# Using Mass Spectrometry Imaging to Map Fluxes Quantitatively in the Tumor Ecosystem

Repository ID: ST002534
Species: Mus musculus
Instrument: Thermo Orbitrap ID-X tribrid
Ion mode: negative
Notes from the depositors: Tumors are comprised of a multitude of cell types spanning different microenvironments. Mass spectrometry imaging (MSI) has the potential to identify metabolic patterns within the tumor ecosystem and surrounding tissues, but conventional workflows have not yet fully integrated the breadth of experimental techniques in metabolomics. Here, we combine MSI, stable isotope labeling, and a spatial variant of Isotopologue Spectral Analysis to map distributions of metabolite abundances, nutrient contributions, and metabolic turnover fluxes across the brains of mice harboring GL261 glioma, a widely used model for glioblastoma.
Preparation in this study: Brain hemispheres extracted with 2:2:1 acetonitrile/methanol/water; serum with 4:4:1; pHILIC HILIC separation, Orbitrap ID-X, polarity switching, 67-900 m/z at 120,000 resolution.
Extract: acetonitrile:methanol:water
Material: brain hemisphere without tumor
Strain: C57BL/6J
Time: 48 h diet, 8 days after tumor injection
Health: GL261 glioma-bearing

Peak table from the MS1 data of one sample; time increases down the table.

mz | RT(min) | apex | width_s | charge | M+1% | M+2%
260.036 | 4.47 | 8.7e3 | 34 | - | - | -
195.906 | 4.47 | 3.9e3 | 19 | - | - | -
150.040 | 4.47 | 3.5e3 | 11 | - | - | -
253.032 | 4.47 | 3.0e3 | 25 | - | - | -
365.036 | 4.47 | 2.7e3 | 11 | - | - | -
257.026 | 4.47 | 2.5e3 | 19 | - | - | -
371.083 | 4.47 | 2.3e3 | 13 | - | - | -
175.072 | 4.47 | 2.2e3 | 13 | - | - | -
361.007 | 4.47 | 2.1e3 | 13 | - | - | -
194.906 | 4.51 | 3.0e4 | 19 | - | - | -
603.782 | 4.51 | 8.1e3 | 11 | 1 | 28 | -
130.931 | 4.51 | 8.0e3 | 8 | - | - | -
383.047 | 4.51 | 6.7e3 | 40 | 1 | 16 | -
272.883 | 4.51 | 6.7e3 | 50 | - | - | -
276.932 | 4.51 | 6.4e3 | 61 | - | - | -
401.058 | 4.51 | 5.2e3 | 23 | 1 | 16 | -
203.082 | 4.51 | 5.0e3 | 6 | - | - | -
121.041 | 4.51 | 4.5e3 | 25 | - | - | -
414.876 | 4.51 | 4.3e3 | 15 | - | - | -
148.042 | 4.51 | 4.2e3 | 13 | - | - | -
806.053 | 4.51 | 4.1e3 | 21 | - | - | -
474.843 | 4.51 | 3.7e3 | 15 | - | - | -
102.056 | 4.51 | 3.7e3 | 32 | - | - | -
170.997 | 4.51 | 3.6e3 | 52 | - | - | -
322.009 | 4.51 | 3.5e3 | 10 | - | - | -
254.010 | 4.51 | 2.6e3 | 15 | - | - | -
390.980 | 4.51 | 2.4e3 | 13 | - | - | -
340.071 | 4.51 | 2.1e3 | 10 | - | - | -
255.229 | 4.51 | 2.0e3 | 19 | - | - | -
820.573 | 4.51 | 1.8e3 | 17 | - | - | -
604.034 | 4.54 | 1.1e4 | 11 | - | - | -
222.098 | 4.54 | 6.3e3 | 13 | - | - | -
805.376 | 4.54 | 4.5e3 | 13 | 3 | 118 | -
100.986 | 4.54 | 3.5e3 | 15 | - | - | -
610.792 | 4.54 | 3.0e3 | 21 | 2 | 85 | -
806.384 | 4.54 | 2.7e3 | 17 | - | - | -
255.076 | 4.54 | 2.4e3 | 11 | - | - | -
99.926 | 4.57 | 7.0e3 | 30 | - | - | -
92.022 | 4.57 | 6.1e3 | 13 | - | - | -
805.709 | 4.57 | 5.5e3 | 15 | - | - | -
116.050 | 4.57 | 3.2e3 | 8 | - | - | -
611.040 | 4.57 | 2.7e3 | 17 | 2 | 69 | -
256.080 | 4.57 | 2.5e3 | 11 | - | - | -
142.051 | 4.57 | 2.1e3 | 50 | - | - | -
93.001 | 4.60 | 2.5e4 | 43 | - | - | -
604.037 | 4.60 | 9.1e3 | 11 | - | - | -
603.785 | 4.60 | 7.7e3 | 11 | 2 | 82 | -
88.040 | 4.60 | 7.0e3 | 33 | - | - | -
148.033 | 4.60 | 3.7e3 | 61 | - | - | -
372.971 | 4.60 | 3.5e3 | 27 | - | - | -
257.083 | 4.60 | 3.0e3 | 13 | - | - | -
87.003 | 4.60 | 3.0e3 | 67 | - | - | -
143.108 | 4.60 | 2.7e3 | 61 | - | - | -
709.020 | 4.60 | 2.7e3 | 11 | - | - | -
611.044 | 4.60 | 2.5e3 | 11 | 2 | 74 | -
109.041 | 4.60 | 2.0e3 | 15 | - | - | -
194.030 | 4.60 | 1.7e3 | 29 | - | - | -
116.928 | 4.63 | 3.5e4 | 55 | - | - | -
209.030 | 4.63 | 2.5e4 | 27 | - | - | -
123.045 | 4.63 | 1.5e4 | 8 | - | - | -
87.009 | 4.63 | 1.4e4 | 38 | - | - | -
225.065 | 4.63 | 9.9e3 | 11 | - | - | -
77.970 | 4.63 | 8.5e3 | 38 | 1 | 9 | -
296.082 | 4.63 | 7.6e3 | 11 | - | - | -
130.931 | 4.63 | 7.5e3 | 8 | - | - | -
78.967 | 4.63 | 6.0e3 | 13 | - | - | -
96.985 | 4.63 | 6.0e3 | 36 | - | - | -
152.047 | 4.63 | 4.8e3 | 36 | - | - | -
250.105 | 4.63 | 4.8e3 | 11 | - | - | -
152.996 | 4.63 | 4.6e3 | 10 | - | - | -
98.025 | 4.63 | 4.3e3 | 56 | - | - | -
249.102 | 4.63 | 4.0e3 | 10 | - | - | -
251.109 | 4.63 | 4.0e3 | 11 | - | - | -
142.066 | 4.63 | 3.5e3 | 8 | - | - | -
110.036 | 4.63 | 3.2e3 | 8 | - | - | -
101.061 | 4.63 | 2.8e3 | 90 | - | - | -
604.534 | 4.63 | 2.7e3 | 21 | - | - | -
171.139 | 4.63 | 2.6e3 | 94 | - | - | -
247.095 | 4.63 | 2.5e3 | 10 | - | - | -
390.982 | 4.63 | 2.5e3 | 19 | - | - | -
335.902 | 4.63 | 2.4e3 | 57 | - | - | -
293.072 | 4.63 | 2.4e3 | 8 | - | - | -
115.040 | 4.63 | 2.3e3 | 69 | - | - | -
264.060 | 4.63 | 2.3e3 | 10 | - | - | -
89.941 | 4.63 | 1.9e3 | 15 | - | - | -
80.975 | 4.63 | 1.8e3 | 17 | - | - | -
107.934 | 4.63 | 1.7e3 | 15 | - | - | -
382.994 | 4.63 | 1.7e3 | 19 | - | - | -
243.062 | 4.66 | 1.5e4 | 13 | 1 | 13 | -
116.051 | 4.66 | 1.2e4 | 10 | - | - | -
157.123 | 4.66 | 7.3e3 | 25 | - | - | -
174.957 | 4.66 | 6.0e3 | 29 | - | - | -
295.079 | 4.66 | 5.7e3 | 10 | - | - | -
198.954 | 4.66 | 5.2e3 | 70 | - | - | -
297.086 | 4.66 | 5.0e3 | 11 | - | - | -
156.006 | 4.66 | 4.9e3 | 11 | - | - | -
377.048 | 4.66 | 4.2e3 | 10 | - | - | -
294.076 | 4.66 | 3.4e3 | 11 | - | - | -
708.352 | 4.66 | 2.5e3 | 23 | 3 | 136 | -
87.045 | 4.66 | 2.4e3 | 42 | - | - | -
